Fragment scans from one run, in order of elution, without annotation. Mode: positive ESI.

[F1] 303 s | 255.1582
strong (>30%): 105.0336 163.0754
medium (5-30%): 91.0529 95.0471 95.0853 107.0870 109.0676 109.0996 111.0773 119.0484 123.1178 135.0780 135.1163 139.0755 149.0604 149.1324 151.1491 164.0770 167.1406 195.1378
weak (<5%): 82.9897

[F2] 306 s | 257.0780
strong (>30%): 105.0334
medium (5-30%): 93.0705 95.0491 97.0643 106.0345 109.0988 111.0817 117.0704 129.0706 135.0456 145.0636 153.0657 157.0630 163.0735 164.0795 167.0850 180.0933 195.1199 197.0144 215.0201

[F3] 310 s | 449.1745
strong (>30%): 149.0591 229.0668 337.0214 449.1764
medium (5-30%): 105.0333 149.0208 163.0123 327.1370 393.0840 447.2341 447.2654
weak (<5%): 83.0501 93.0703 107.0874 109.1009 133.1007 147.1180 149.0942 159.1123 163.0712 215.0188 227.0450 230.0709 261.1420 328.1417 338.0240 394.0901 395.0960

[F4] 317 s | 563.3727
strong (>30%): 563.3732
medium (5-30%): 561.3330
weak (<5%): 97.1015 105.0700 125.0965 131.0848 133.0995 143.0857 157.1024 171.1016 183.1171 189.1118 201.1251 213.1093 227.1261 233.0807 245.1355 261.1090 323.1810 337.1033 351.1870 353.0956 353.1889 373.1846 387.1934 397.2174 415.2277 447.2630

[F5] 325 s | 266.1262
strong (>30%): 114.0080 167.0586 201.0419 208.9952 219.0529 237.0627
medium (5-30%): 89.0229 110.9742 126.0095 126.9689 128.9846 131.0367 140.0040 144.9796 146.9949 147.0324 149.0495 162.9890 165.0042 172.9731 183.0311 190.9838 203.0550 207.0528 221.0661 225.0617 238.0661 247.0480

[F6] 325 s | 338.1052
strong (>30%): 85.0291 149.0580 319.2710 320.2772 338.1082
medium (5-30%): 95.0510 95.0853 100.0799 101.0227 105.0336 107.0850 109.1026 111.0812 121.1008 133.1019 144.1001 161.0923 163.0768 227.0625 269.1335 293.2136 296.2542 336.2199

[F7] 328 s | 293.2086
strong (>30%): 224.1999
medium (5-30%): 81.0692 91.0566 95.0869 107.0486 107.0864 149.0591 149.0952 151.1114 154.1225 163.1097 178.9994 197.0131 215.0200 225.2013 234.2221 276.2279
weak (<5%): 93.0701 109.1007 119.0844 133.1008 135.0762 135.1159 137.0947 145.1012 147.1155 164.1409 207.2091

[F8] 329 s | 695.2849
strong (>30%): 635.2645 695.2853
medium (5-30%): 253.1570 455.2022 515.2224 575.2437 576.2491 636.2697
weak (<5%): 91.0559 131.0857 169.0994 170.1070 183.1166 195.1135 254.1607 313.1777 335.1609 365.1374 381.1873 383.2058 385.1917 395.1799 456.2050 516.2317 577.2476 637.2707 693.3195 693.3799

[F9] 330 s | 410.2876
strong (>30%): 85.0288 144.1022 145.0482 410.2859
medium (5-30%): 86.0338 93.0719 105.0701 109.0996 123.0778 133.1014 135.0193 146.0528 149.0576 157.1002 189.1631 204.1195 352.1685 385.1864 408.2797
weak (<5%): 81.0609 89.0595 107.0825 125.0953 145.1021 159.1190 233.0763 349.1602 351.1608

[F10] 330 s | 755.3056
strong (>30%): 695.2850 755.3053
medium (5-30%): 253.1562 313.1777 515.2223 575.2447 635.2638 636.2673 696.2893
weak (<5%): 95.0470 117.0689 143.0709 169.1004 195.1157 196.1184 254.1599 299.1372 373.1967 395.1844 455.1985 456.2047 475.1692 516.2269 576.2485 637.2723 695.1908 697.2892 753.4807

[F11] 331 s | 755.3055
strong (>30%): 695.2841 755.3060
medium (5-30%): 253.1560 313.1774 515.2206 575.2441 635.2626 636.2661 696.2863
weak (<5%): 95.0492 167.0849 169.1021 195.1139 211.1433 254.1601 271.1676 314.1811 335.1568 373.1953 395.1805 409.1570 410.1613 455.1996 516.2225 576.2410 637.2667 697.2905 753.4442

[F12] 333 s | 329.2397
strong (>30%): 130.0490 149.0586
medium (5-30%): 84.0445 95.0861 105.0337 109.1011 129.0653 133.0997 147.0760 150.0606 151.1092 200.1986 265.2136
weak (<5%): 81.0708 91.0558 93.0697 95.0511 98.9831 102.0547 123.1150 125.0955 131.0529 131.0857 137.0945 137.1309 145.0967 147.1139 265.1349

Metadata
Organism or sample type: Homo sapiens
Instrument: maXis
Preparation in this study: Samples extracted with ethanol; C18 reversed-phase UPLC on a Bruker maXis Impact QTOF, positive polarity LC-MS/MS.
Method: C18 RP-UPLC maXis Impact positive mode
Material: feces
Clinical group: healthy late preterm infant
